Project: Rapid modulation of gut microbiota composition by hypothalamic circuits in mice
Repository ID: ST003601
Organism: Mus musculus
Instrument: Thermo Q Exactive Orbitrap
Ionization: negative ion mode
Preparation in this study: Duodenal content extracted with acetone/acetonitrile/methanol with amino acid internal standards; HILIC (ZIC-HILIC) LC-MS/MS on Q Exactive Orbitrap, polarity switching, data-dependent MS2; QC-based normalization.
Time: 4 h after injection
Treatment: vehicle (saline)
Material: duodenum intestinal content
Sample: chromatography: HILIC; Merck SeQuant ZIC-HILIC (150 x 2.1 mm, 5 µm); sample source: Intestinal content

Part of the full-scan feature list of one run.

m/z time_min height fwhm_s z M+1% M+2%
139.0049 18.69 3.6e4 32 - - -
273.1564 18.75 7.4e4 13 - - -
160.0414 18.75 3.2e4 54 - - -
146.0664 18.75 2.7e4 32 - - -
91.0276 18.80 5.0e5 58 - - -
627.2504 18.80 6.6e4 13 - - -
126.0210 18.80 4.6e4 141 - - -
113.0258 18.80 4.6e4 29 - - -
188.9338 18.80 4.3e4 157 - - -
88.0046 18.80 3.9e4 26 - - -
183.0052 18.80 3.1e4 22 - - -
425.1793 18.85 1.0e5 26 - - -
187.0985 18.85 7.0e4 38 - - -
112.9886 18.85 4.7e4 16 - - -
115.0162 18.85 4.2e4 61 - - -
181.0728 18.85 2.9e4 32 - - -
232.1304 18.96 1.8e5 16 - - -
289.0677 18.96 8.1e4 32 - - -
316.9480 18.96 4.3e4 22 - - -
84.0097 18.96 3.6e4 45 - - -
346.0562 18.96 3.6e4 70 - - -
199.1096 18.96 3.0e4 22 - - -
450.2859 18.96 3.0e4 29 - - -
213.8838 18.96 2.7e4 22 - - -
182.9974 19.01 1.1e5 89 - - -
118.9053 19.01 5.6e4 83 - - -
401.2918 19.01 4.9e4 80 - - -
239.9038 19.01 3.3e4 32 - - -
155.8754 19.01 2.9e4 22 - - -
248.8873 19.01 2.8e4 22 - - -
68.9958 19.07 2.9e5 48 - - -
343.8937 19.07 3.1e4 29 - - -
209.9197 19.07 3.0e4 29 - - -
178.9783 19.12 3.9e4 58 - - -
182.8975 19.12 3.2e4 26 - - -
240.9111 19.17 5.0e4 86 - - -
90.9816 19.23 4.3e5 45 - - -
146.9398 19.23 2.2e5 93 - - -
168.8373 19.23 2.1e5 22 - - -
197.8529 19.23 1.4e5 22 - - -
174.8296 19.23 5.6e4 19 - - -
295.2280 19.23 4.0e4 70 - - -
170.8342 19.28 3.3e5 22 - - -
130.0885 19.28 3.1e5 13 - - -
209.0673 19.28 2.6e5 19 - - -
172.8311 19.28 1.5e5 22 - - -
195.8559 19.28 1.2e5 26 - - -
258.9155 19.28 1.1e5 45 - - -
194.9248 19.28 5.6e4 115 - - -
265.9505 19.28 5.6e4 29 - - -
304.2363 19.28 5.1e4 57 - - -
190.0190 19.28 4.6e4 74 - - -
129.0330 19.28 4.6e4 19 - - -
289.9023 19.28 4.0e4 19 - - -
159.0674 19.28 3.6e4 19 - - -
292.9866 19.28 2.8e4 19 - - -
313.2385 19.33 7.9e4 87 - - -
199.8507 19.33 6.1e4 16 - - -
192.0675 19.33 4.5e4 61 - - -
113.0257 19.33 4.1e4 22 - - -
172.0990 19.33 3.3e4 41 - - -
201.1252 19.39 1.1e5 26 - - -
453.2863 19.39 5.3e4 122 - - -
130.0635 19.39 4.7e4 29 - - -
299.9313 19.39 3.8e4 26 - - -
162.8952 19.39 3.2e4 74 - - -
170.9453 19.44 4.3e4 83 - - -
144.0466 19.44 3.8e4 58 - - -
165.8375 19.44 3.8e4 32 - - -
134.0507 19.44 3.3e4 51 - - -
91.0273 19.49 4.9e5 51 - - -
90.9807 19.49 4.9e5 45 - - -
91.0108 19.49 2.2e5 35 - - -
90.9898 19.54 9.4e4 70 - - -
157.8844 19.54 4.5e4 80 - - -
143.8661 19.60 1.3e5 83 - - -
144.9929 19.60 4.6e4 137 - - -
185.8461 19.60 3.6e4 13 - - -
118.0241 19.60 3.1e4 35 - - -
159.8797 19.65 5.8e5 90 - - -
185.8665 19.65 5.0e5 83 - - -
161.8768 19.65 3.8e5 86 - - -
255.8221 19.65 2.3e5 54 - - -
257.8192 19.65 2.1e5 58 - - -
212.8853 19.65 1.8e5 74 - - -
197.8087 19.65 1.0e5 48 - - -
195.8116 19.65 8.4e4 93 - - -
259.8159 19.65 8.0e4 38 - - -
235.9264 19.65 7.5e4 35 - - -
403.3068 19.65 7.3e4 106 - - -
163.8739 19.65 7.1e4 48 - - -
315.8334 19.65 5.6e4 22 - - -
239.9040 19.65 5.3e4 35 - - -
199.8058 19.65 4.7e4 42 - - -
84.9912 19.65 3.5e4 58 - - -
155.8753 19.65 3.1e4 45 - - -
185.0576 19.71 4.3e4 86 - - -
191.8629 19.71 3.9e4 77 - - -
227.1408 19.71 2.4e4 35 - - -
450.2862 19.71 2.3e4 26 - - -
